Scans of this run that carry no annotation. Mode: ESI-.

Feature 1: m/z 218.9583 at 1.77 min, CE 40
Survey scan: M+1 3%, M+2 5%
203.087 999
202.079 898
201.072 308
115.955 133
59.014 129
159.946 123
174.969 98
162.917 82
116.930 38
98.000 33
51.018 30
89.125 30
202.056 26

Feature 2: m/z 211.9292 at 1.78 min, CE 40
202.079 999
203.087 882
185.940 411
167.927 327
59.014 256
187.919 243
201.072 227
152.916 198
169.910 166
64.970 141
108.926 77
211.925 54
141.001 48
63.963 46

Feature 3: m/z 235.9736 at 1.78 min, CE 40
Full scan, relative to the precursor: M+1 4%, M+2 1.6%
59.014 999
202.079 263
203.087 256
116.929 228
201.071 87
60.017 72
133.968 50
177.959 33
89.978 23
194.981 17
192.983 16

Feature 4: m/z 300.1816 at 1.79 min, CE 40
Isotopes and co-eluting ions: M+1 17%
202.079 999
203.087 924
201.072 337
99.009 232
66.945 33
79.979 31
295.126 30

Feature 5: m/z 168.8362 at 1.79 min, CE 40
168.836 999
77.881 124
80.281 118

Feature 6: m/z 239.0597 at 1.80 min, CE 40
223.028 999
203.087 528
202.079 478
59.014 284
116.929 240
194.906 189
201.072 171
91.022 116
61.988 84
74.991 49
93.001 49
142.925 37
149.010 31
223.000 26

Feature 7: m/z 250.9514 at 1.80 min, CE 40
202.079 999
203.087 842
150.018 281
201.072 280
250.951 280
84.991 201
109.934 194
232.941 62
206.961 50
89.934 39
161.941 34
227.010 30

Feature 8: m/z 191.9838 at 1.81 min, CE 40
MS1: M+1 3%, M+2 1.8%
59.014 999
176.961 124
132.969 75
176.078 58

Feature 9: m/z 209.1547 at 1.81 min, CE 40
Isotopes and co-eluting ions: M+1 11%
202.079 999
203.087 897
209.155 416
201.071 298
134.895 58
80.051 41
194.057 33

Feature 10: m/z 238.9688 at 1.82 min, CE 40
223.028 999
203.087 522
202.079 444
116.929 269
59.014 241
194.906 208
201.071 133
91.022 110
74.991 92
61.988 66
142.925 63
176.895 57
149.010 42
206.997 30

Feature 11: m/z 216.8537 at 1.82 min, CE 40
59.014 999
174.993 261
203.087 259
202.079 239
199.851 97
201.072 77
116.929 66
216.854 47
132.982 22
80.917 21
61.989 19
78.919 12
155.183 10

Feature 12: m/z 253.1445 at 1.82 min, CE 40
203.087 999
202.079 966
201.072 316
209.155 196
50.066 39
70.936 33
202.056 28

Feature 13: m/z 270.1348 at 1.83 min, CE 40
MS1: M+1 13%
203.086 999
202.079 895
201.072 360
270.133 83
138.069 46
67.906 44
207.105 40
265.215 40
155.971 36
80.899 36

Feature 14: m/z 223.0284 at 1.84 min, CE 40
203.087 999
202.079 914
201.072 325
74.991 90
207.998 45
75.990 37
150.010 36
110.855 34
59.014 33
175.975 31

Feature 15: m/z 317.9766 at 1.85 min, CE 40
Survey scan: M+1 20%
203.087 999
202.079 905
201.072 300
59.014 224
235.974 99
202.977 29
303.795 26
313.926 25

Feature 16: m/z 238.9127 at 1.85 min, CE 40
223.028 999
203.087 832
202.079 783
116.929 410
59.014 324
194.906 313
201.071 251
61.988 119
142.925 105
91.022 91
74.991 67
238.914 66
220.902 50
203.050 44

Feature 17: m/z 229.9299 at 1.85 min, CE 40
202.079 999
203.087 915
201.072 326
202.980 30
202.058 29
61.966 24

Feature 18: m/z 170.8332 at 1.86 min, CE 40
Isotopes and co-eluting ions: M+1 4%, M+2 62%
170.833 999
78.350 56
156.118 53
113.684 52
78.240 49
132.428 46
107.275 44

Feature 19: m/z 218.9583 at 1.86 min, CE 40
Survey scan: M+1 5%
202.079 999
203.087 928
201.071 286
159.946 153
59.014 145
115.955 135
162.916 84
174.969 75
61.989 49
202.978 46
202.103 42
80.917 38

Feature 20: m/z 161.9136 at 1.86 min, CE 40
115.921 999
117.929 907
161.914 215
143.926 159
61.989 54
66.010 45
93.021 42
118.926 41
120.031 39
116.929 38

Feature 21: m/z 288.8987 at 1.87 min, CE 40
202.079 999
203.087 957
201.071 327
229.885 177
244.910 93
288.900 57
202.978 34
203.052 30
53.952 23
202.057 18

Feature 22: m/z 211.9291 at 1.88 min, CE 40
202.079 999
203.087 995
201.072 383
185.940 327
167.927 255
59.014 183
152.916 146
187.920 137
169.909 123
64.970 63
108.926 62
141.002 49
92.051 37
63.963 35

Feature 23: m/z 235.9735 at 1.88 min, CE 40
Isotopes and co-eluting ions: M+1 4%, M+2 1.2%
59.014 999
203.087 292
202.079 274
116.929 204
201.071 128
60.017 89
133.968 51
177.959 33
89.979 30
194.982 17
192.984 15
79.957 11

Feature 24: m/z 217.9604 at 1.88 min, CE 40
203.087 999
202.079 987
201.072 349
59.014 206
171.886 70
114.958 65
125.893 59
60.017 57
175.995 45
61.988 45
202.978 39
203.052 37
200.851 36
174.993 32

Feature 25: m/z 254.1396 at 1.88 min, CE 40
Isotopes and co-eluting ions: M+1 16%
202.079 999
203.087 982
201.072 315
180.067 150
254.140 108
167.071 69
83.065 27

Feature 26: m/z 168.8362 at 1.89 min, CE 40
168.836 999
166.180 90

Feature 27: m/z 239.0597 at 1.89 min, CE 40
223.028 999
203.087 668
202.079 621
116.929 424
194.906 395
59.014 370
201.071 286
142.925 110
61.988 102
91.022 71
93.002 68
176.895 50
220.903 45
74.991 36

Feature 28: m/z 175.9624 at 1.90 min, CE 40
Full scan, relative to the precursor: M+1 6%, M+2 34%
59.014 999
87.983 778
131.972 553
154.815 470

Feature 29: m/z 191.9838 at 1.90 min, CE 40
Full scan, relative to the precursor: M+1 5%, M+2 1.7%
59.014 999
132.971 140
61.989 51
94.907 49

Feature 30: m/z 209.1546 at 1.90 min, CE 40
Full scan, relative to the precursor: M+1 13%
202.079 999
203.087 932
201.072 340
209.155 296
202.978 41

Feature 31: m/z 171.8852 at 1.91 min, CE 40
125.892 999
61.988 631
62.297 178

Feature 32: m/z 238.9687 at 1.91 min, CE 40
223.029 999
203.087 681
202.079 678
116.929 430
59.014 393
194.906 375
201.071 253
61.988 136
142.925 120
91.022 86
74.991 79
176.896 73
220.903 41
202.103 37

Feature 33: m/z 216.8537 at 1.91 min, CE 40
59.014 999
174.993 281
203.087 266
202.079 239
201.071 79
199.851 66
116.928 48
61.988 42
216.855 41
132.983 24
78.919 23
80.917 21
170.888 15

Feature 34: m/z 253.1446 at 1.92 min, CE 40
202.079 999
203.087 930
201.072 346
209.155 131
75.897 27

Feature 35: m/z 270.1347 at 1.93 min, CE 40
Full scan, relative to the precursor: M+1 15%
202.079 999
203.087 960
201.071 297
270.135 77
139.077 39
159.985 29
125.025 26
100.046 25

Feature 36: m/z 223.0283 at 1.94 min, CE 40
203.087 999
202.079 881
201.072 373
74.991 92
207.998 44
150.011 34
149.011 34
132.140 33
93.002 31

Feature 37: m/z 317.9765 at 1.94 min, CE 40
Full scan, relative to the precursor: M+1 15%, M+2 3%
203.087 999
202.079 996
201.072 358
59.014 246
235.973 91
207.967 32
157.074 28

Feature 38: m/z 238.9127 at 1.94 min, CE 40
223.028 999
202.079 814
203.087 790
116.929 587
194.906 502
59.014 349
201.072 284
142.925 169
238.913 157
61.988 124
91.022 89
93.001 59
220.903 57
74.991 51

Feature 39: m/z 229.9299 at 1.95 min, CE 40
203.087 999
202.079 981
201.072 368
153.975 38
221.166 31
80.067 31

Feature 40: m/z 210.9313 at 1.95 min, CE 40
203.087 999
202.079 921
201.072 288
151.918 106
59.014 97
107.929 95
154.064 80
167.145 44
84.045 27
50.021 24

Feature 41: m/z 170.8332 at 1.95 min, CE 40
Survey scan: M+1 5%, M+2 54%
170.833 999
141.103 40
87.962 40
113.865 39

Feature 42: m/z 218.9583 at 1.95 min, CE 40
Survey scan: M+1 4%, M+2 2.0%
202.079 999
203.087 937
201.072 319
59.014 137
61.988 133
159.946 115
115.955 113
80.917 72
174.969 69
202.103 47
172.884 44
162.916 38

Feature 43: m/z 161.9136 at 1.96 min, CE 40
117.929 999
115.921 751
143.925 195
161.915 123
118.926 47
120.031 34
66.010 29
61.989 25

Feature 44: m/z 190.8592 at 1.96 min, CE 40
144.866 999
131.973 214
61.989 117
59.014 104
87.983 101
190.860 71

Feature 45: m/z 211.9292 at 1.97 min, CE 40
202.079 999
203.087 927
201.072 353
185.940 306
167.927 249
59.014 235
152.916 162
169.909 101
187.920 91
108.927 84
64.971 51
63.963 40
51.996 27
202.058 23

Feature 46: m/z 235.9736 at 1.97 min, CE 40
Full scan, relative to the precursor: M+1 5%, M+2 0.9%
59.014 999
203.087 265
202.079 252
116.929 176
201.071 89
60.017 78
133.968 54
177.957 40
89.979 28
192.985 24
194.983 17
162.917 12
190.814 11
132.960 11

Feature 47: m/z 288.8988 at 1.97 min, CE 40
203.087 999
202.079 986
201.072 358
229.885 176
244.910 88
288.898 53
127.990 35
196.154 28
53.898 26

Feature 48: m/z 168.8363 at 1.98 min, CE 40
168.836 999
107.914 61
87.009 51
99.042 48

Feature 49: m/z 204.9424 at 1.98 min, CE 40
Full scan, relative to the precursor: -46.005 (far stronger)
202.079 999
203.087 977
142.925 369
201.072 298
160.935 209
116.929 182
204.944 42
203.049 41

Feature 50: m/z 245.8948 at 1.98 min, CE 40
202.079 999
203.087 993
61.988 342
201.072 315
199.903 39
245.896 34
135.008 33
151.010 31
225.230 30
113.907 29

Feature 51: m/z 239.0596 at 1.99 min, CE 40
223.029 999
203.087 730
202.079 711
116.929 542
194.906 458
59.014 333
201.072 267
61.989 154
142.925 145
91.022 70
176.896 56
93.001 44
220.902 44
74.991 43

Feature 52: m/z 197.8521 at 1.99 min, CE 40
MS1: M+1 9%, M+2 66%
61.988 999
197.853 88
59.937 61
187.949 55

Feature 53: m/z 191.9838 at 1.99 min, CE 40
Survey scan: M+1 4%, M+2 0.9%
59.014 999
176.960 124
132.971 122
145.866 82
61.989 68
66.090 58
143.975 56
78.084 53

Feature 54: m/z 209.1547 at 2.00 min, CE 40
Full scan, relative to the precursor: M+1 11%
203.087 999
202.079 987
201.072 279
209.154 264
203.052 35
93.963 31
202.979 29

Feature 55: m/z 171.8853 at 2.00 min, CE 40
125.893 999
61.988 691
168.199 90

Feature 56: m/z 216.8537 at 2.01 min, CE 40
59.014 999
174.992 281
203.087 253
202.079 246
201.071 108
199.852 77
116.929 75
61.988 60
216.853 53
132.982 29
80.917 24
170.888 19
202.056 17
78.919 13

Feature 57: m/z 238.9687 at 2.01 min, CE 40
223.028 999
202.079 772
203.087 761
116.929 670
194.906 531
59.014 381
201.072 259
142.925 174
61.988 139
74.991 97
91.022 84
176.896 70
220.904 59
93.002 36

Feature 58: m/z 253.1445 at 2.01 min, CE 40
203.087 999
202.079 884
201.071 297
209.156 76
202.103 32
68.076 30
152.149 27
68.957 25
120.159 24
202.256 23

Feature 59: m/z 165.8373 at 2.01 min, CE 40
165.837 999
80.917 248
79.957 163
101.107 134

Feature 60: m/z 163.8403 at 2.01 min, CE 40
163.840 999
147.046 145
140.838 131
72.009 130
134.893 123
153.042 112

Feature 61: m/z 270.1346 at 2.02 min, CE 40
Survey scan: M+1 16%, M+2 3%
203.087 999
202.079 960
201.071 330
270.135 71
202.978 45
219.081 36
222.125 29
139.077 27
87.055 24
226.936 23

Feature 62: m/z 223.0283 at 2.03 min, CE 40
203.087 999
202.079 933
201.072 391
74.991 76
93.001 38
219.082 37
202.979 27
202.056 27
107.116 26
203.035 23

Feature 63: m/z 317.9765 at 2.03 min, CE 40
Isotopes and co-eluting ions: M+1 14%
202.079 999
203.087 938
201.072 333
59.014 258
235.974 95

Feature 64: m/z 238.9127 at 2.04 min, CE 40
223.028 999
203.087 819
202.079 737
116.929 599
194.906 568
59.014 362
201.072 289
142.925 136
238.913 133
61.988 121
176.895 89
91.022 63
93.001 59
220.902 50

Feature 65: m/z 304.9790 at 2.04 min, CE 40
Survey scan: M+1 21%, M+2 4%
203.087 999
202.079 879
201.072 273
59.014 165
162.916 112
304.980 106
141.017 105
177.904 81
218.943 64
202.103 39
85.029 39
203.052 32
178.912 29
200.934 27

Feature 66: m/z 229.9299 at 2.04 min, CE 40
202.079 999
203.087 915
201.072 305
107.139 23

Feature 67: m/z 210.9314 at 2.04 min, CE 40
202.079 999
203.087 849
201.072 301
59.014 99
107.929 78
151.918 69
202.103 52
167.144 48
154.064 44
202.054 30

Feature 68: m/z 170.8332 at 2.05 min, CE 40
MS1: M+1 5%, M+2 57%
170.833 999
66.010 67
72.882 30

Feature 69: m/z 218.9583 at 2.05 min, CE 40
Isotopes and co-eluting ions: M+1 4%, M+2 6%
203.087 999
202.079 931
201.071 335
61.988 194
59.014 118
159.945 109
115.956 79
174.969 69
80.917 64
162.916 55
202.052 50
172.884 50
78.919 46
202.103 45

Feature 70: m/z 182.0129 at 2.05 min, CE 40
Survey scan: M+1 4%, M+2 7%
80.965 999
182.013 168
137.783 49
67.387 47
62.926 46
122.364 43
54.197 39

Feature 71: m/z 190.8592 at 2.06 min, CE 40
144.866 999
131.973 152
59.014 88
87.983 87
61.988 70
190.859 48

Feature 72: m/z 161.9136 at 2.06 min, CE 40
117.929 999
115.921 629
143.925 178
161.915 112
118.927 79
116.929 44
61.989 30
66.010 28
98.957 19
92.091 17

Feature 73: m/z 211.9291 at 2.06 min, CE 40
203.087 999
202.079 974
201.071 362
185.940 303
59.014 281
167.930 252
152.916 204
187.919 123
169.910 110
108.927 84
63.963 43
64.971 41
202.979 38
160.085 28

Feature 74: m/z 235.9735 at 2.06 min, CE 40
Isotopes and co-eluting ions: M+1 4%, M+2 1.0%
59.014 999
203.087 285
202.079 271
116.929 165
201.071 90
60.017 75
133.968 58
177.958 47
89.979 35
192.986 14
190.815 13
114.935 12
194.983 12

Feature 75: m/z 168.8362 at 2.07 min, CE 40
168.836 999
101.972 42

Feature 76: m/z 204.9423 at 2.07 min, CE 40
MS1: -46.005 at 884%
203.087 999
202.079 805
142.925 438
201.072 309
160.936 204
116.929 191
204.943 39
135.901 25
70.020 24

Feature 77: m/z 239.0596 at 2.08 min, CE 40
223.029 999
203.087 796
202.079 792
116.929 692
194.906 538
59.014 412
201.072 335
142.925 171
61.988 156
91.022 114
176.896 90
220.903 87
74.991 75
93.001 36

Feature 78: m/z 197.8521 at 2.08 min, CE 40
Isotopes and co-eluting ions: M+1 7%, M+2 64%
61.988 999
54.500 53
173.499 52
64.408 47

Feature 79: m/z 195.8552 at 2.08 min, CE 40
61.988 999
177.895 633
178.903 182
117.929 74

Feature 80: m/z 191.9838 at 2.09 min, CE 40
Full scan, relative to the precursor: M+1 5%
59.014 999
132.970 113
176.960 106
61.988 79
90.959 50

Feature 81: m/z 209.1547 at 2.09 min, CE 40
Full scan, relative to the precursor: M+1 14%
203.087 999
202.079 946
201.072 289
209.155 287
203.052 35
176.078 27

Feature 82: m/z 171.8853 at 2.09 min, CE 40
125.892 999
61.988 761
64.982 145

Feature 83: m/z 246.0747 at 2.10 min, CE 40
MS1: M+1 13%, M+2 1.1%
164.072 999
147.045 377
203.087 318
202.079 296
72.009 142
201.071 112
91.055 31
59.014 30
103.055 18
246.074 15
61.988 14
202.978 13

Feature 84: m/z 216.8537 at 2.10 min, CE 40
59.014 999
202.079 382
203.087 380
174.993 350
201.072 131
199.851 126
216.854 103
116.929 99
132.982 29
80.917 24
78.919 12
164.129 11

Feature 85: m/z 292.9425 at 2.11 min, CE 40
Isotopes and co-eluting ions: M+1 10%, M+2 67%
203.087 999
202.079 959
165.911 449
292.943 440
119.906 437
201.072 378
274.976 302
210.961 262
221.155 258
256.966 253
128.872 189
121.921 181
236.105 166
96.960 160

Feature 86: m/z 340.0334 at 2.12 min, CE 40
203.087 999
202.079 970
201.071 334
234.007 207
142.952 149
98.963 118
84.947 112
231.993 107
236.023 104
83.939 103
188.001 101
280.014 95
141.945 44
111.946 42

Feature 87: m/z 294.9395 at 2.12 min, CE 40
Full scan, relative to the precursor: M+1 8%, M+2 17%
203.087 999
202.079 893
201.071 377
294.940 235
119.906 188
130.869 182
165.912 166
167.908 166
276.973 154
121.903 141
274.977 110
258.963 99
212.958 85
210.962 83

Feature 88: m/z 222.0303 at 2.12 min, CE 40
164.072 999
203.087 894
202.079 883
147.045 400
201.071 294
222.031 168
72.009 136
203.031 32
65.996 24

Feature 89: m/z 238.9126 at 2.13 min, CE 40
223.029 999
203.087 845
202.079 793
116.929 728
194.906 584
201.072 257
59.014 205
142.925 170
238.913 124
220.903 81
61.989 79
74.991 76
176.895 62
93.002 60

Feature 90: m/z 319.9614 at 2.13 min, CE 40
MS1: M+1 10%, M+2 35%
202.079 999
203.087 968
110.905 955
61.988 636
201.071 381
106.919 159
319.961 103
119.906 56
256.968 56
116.929 40
165.912 39
121.922 36
259.915 33
274.979 29

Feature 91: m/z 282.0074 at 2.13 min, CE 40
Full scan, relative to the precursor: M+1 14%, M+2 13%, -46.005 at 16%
202.079 999
203.087 902
201.071 341
100.958 144
236.004 73
144.948 60
86.942 52
85.935 52
85.944 50
189.997 47
233.986 37
113.941 33
116.051 31

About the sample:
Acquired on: Thermo Orbitrap Exploris 120
This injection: run type: pooled QC; material: Colon; chromatography: HILIC; Atlantis Premier BEH Z-HILIC Column (2.1 × 100 mm, 1.7 μm)
Title: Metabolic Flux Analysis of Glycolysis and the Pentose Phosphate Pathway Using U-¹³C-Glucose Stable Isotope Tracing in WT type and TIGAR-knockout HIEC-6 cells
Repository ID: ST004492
